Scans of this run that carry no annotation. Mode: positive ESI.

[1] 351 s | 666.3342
<mzs>83.0497 89.0602 103.0757 111.0443 155.0702 156.0736 173.0808 217.1069 649.3058 650.3096</mzs>
<intensities>6 5 17 17 100 9 27 33 37 15</intensities>

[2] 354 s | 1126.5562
<mzs>83.0497 111.0443 127.0754 129.0547 155.0701 156.0735 173.0808 217.1068 389.1799 433.2063</mzs>
<intensities>8 16 5 4 100 9 22 19 4 4</intensities>

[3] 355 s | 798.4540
<mzs>89.0602 103.0757 133.0860 147.0472 147.1015 155.0701 169.0345 195.0503 221.0659 225.0425</mzs>
<intensities>11 100 6 6 26 14 8 34 9 13</intensities>

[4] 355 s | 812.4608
<mzs>103.0757 104.0793 111.0443 147.1015 155.0702 156.0739 173.0809 217.1073 225.0428 251.0583</mzs>
<intensities>100 4 7 27 31 3 11 9 18 6</intensities>

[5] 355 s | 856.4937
<mzs>89.0601 103.0757 104.0790 111.0442 147.1015 155.0702 173.0807 217.1105 225.0426 251.0585</mzs>
<intensities>6 100 5 9 25 37 11 11 19 5</intensities>

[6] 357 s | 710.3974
<mzs>89.0602 103.0757 147.1015 155.0702 169.0346 173.0807 183.0503 195.0503 221.0658 225.0427</mzs>
<intensities>9 100 28 20 10 7 7 36 10 13</intensities>

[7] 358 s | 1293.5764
<mzs>111.0443 149.0709 155.0701 156.0735 173.0808 193.0971 217.1068 219.0762 259.1074 365.1703</mzs>
<intensities>24 29 100 8 26 22 30 31 31 15</intensities>

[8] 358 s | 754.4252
<mzs>89.0601 103.0757 111.0442 147.1015 149.0710 155.0701 173.0808 195.0502 217.1068 433.2064</mzs>
<intensities>12 100 18 29 11 86 25 23 29 11</intensities>

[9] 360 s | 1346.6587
<mzs>83.0497 111.0443 129.0547 155.0702 156.0735 173.0808 187.0963 217.1068 403.1957 433.2063</mzs>
<intensities>8 23 9 100 7 18 24 23 8 11</intensities>

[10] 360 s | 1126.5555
<mzs>83.0496 111.0444 127.0754 155.0702 156.0737 173.0808 217.1070 339.2903 389.1862 433.2064</mzs>
<intensities>9 18 4 100 9 21 21 5 4 5</intensities>

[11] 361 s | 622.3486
<mzs>103.0757 147.1015 155.0701 169.0346 173.0807 183.0502 195.0502 221.0658 225.0427 237.0788</mzs>
<intensities>100 27 17 8 7 9 30 10 9 7</intensities>

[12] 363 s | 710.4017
<mzs>89.0602 103.0757 133.0859 147.0471 147.1015 155.0701 173.0807 225.0426 237.0790 397.2118</mzs>
<intensities>11 100 6 13 27 19 6 6 11 9</intensities>

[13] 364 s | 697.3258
<mzs>101.0600 103.0757 111.0443 129.0546 155.0701 173.0807 217.1069 219.0762 433.2064 697.3293</mzs>
<intensities>12 9 25 8 82 29 33 10 9 100</intensities>

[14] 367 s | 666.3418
<mzs>103.0757 111.0443 147.1015 155.0702 173.0808 217.1069 297.1905 397.2117 649.3057 650.3087</mzs>
<intensities>46 16 12 100 26 31 12 13 30 13</intensities>

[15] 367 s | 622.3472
<mzs>89.0602 103.0757 133.0859 147.0471 147.1015 155.0702 225.0426 237.0790 253.1643 255.0897</mzs>
<intensities>10 100 7 13 27 16 8 16 10 7</intensities>

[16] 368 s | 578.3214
<mzs>89.0602 103.0757 104.0790 147.0471 147.1015 155.0701 225.0427 237.0789 255.0894 281.1052</mzs>
<intensities>5 100 5 7 25 6 5 20 8 8</intensities>

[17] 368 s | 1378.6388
<mzs>83.0497 111.0443 155.0701 156.0735 173.0808 217.1069 219.0762 261.1329 325.1389 433.2066</mzs>
<intensities>7 18 100 7 25 28 36 6 5 10</intensities>

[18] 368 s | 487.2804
<mzs>123.0805 124.0838 175.0500 193.0606 194.0640 297.1229 315.1334 316.1367 411.2273 412.2305</mzs>
<intensities>100 8 12 53 5 14 27 5 31 11</intensities>

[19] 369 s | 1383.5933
<mzs>111.0451 155.0700 156.0747 173.0829 174.0861 217.1087 219.0791 478.8604 831.0304 1383.5961</mzs>
<intensities>6 39 8 13 4 6 11 4 4 100</intensities>

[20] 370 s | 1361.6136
<mzs>83.0497 111.0443 129.0547 155.0702 156.0736 173.0808 217.1069 219.0763 261.1331 433.2066</mzs>
<intensities>7 17 5 100 8 23 27 35 6 10</intensities>

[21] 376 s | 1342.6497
<mzs>83.0497 111.0443 127.0756 129.0547 155.0702 156.0737 173.0808 217.1069 389.1801 433.2070</mzs>
<intensities>7 18 5 5 100 8 22 18 4 3</intensities>

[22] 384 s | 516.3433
<mzs>83.0861 103.0757 123.0805 175.0501 193.0607 194.0641 315.1335 316.1367 371.1961 453.2743</mzs>
<intensities>20 12 82 11 100 11 90 20 31 18</intensities>

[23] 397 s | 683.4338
<mzs>89.0601 103.0756 111.0438 133.0858 147.1015 155.0698 173.0807 285.0093 597.3227 683.4331</mzs>
<intensities>3 13 2 2 3 7 2 4 3 100</intensities>

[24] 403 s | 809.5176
<mzs>85.1017 87.0445 89.0602 103.0757 121.0649 133.0859 155.0702 193.0970 247.2053 291.2313</mzs>
<intensities>15 19 72 22 16 45 30 100 19 20</intensities>

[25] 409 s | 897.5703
<mzs>85.1017 87.0445 89.0602 103.0757 133.0859 155.0701 193.0970 247.2053 291.2314 897.5668</mzs>
<intensities>16 21 81 21 45 40 100 22 19 20</intensities>

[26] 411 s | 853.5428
<mzs>85.1017 87.0445 89.0602 103.0757 133.0859 155.0701 193.0970 247.2053 291.2313 853.5398</mzs>
<intensities>17 18 76 23 45 32 100 21 20 24</intensities>

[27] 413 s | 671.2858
<mzs>89.0601 103.0757 111.0443 123.0818 133.0859 147.1015 155.0701 173.0807 217.1069 671.2875</mzs>
<intensities>7 32 6 4 4 6 25 7 8 100</intensities>

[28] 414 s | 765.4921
<mzs>85.1017 89.0602 103.0757 121.0649 133.0859 155.0701 193.0970 247.2052 291.2312 765.4892</mzs>
<intensities>17 78 35 19 49 36 100 20 21 23</intensities>

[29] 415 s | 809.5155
<mzs>85.1017 87.0445 89.0602 121.0649 133.0859 155.0701 193.0970 247.2053 291.2314 809.5145</mzs>
<intensities>16 16 75 16 44 20 100 20 21 23</intensities>

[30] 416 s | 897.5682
<mzs>85.1017 87.0445 89.0601 103.0756 133.0859 155.0701 193.0970 247.2053 291.2314 897.5649</mzs>
<intensities>19 24 88 28 50 52 100 20 20 25</intensities>

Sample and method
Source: Homo sapiens
Mass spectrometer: Q Exactive
Preparation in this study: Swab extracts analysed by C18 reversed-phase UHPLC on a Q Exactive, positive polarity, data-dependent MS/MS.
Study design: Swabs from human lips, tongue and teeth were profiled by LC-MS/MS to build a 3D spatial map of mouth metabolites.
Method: C18 RP-UHPLC, Q Exactive, positive mode
Material: mouth swab
Title: 3DMouth - A spatial analysis of the human mouth metabolites
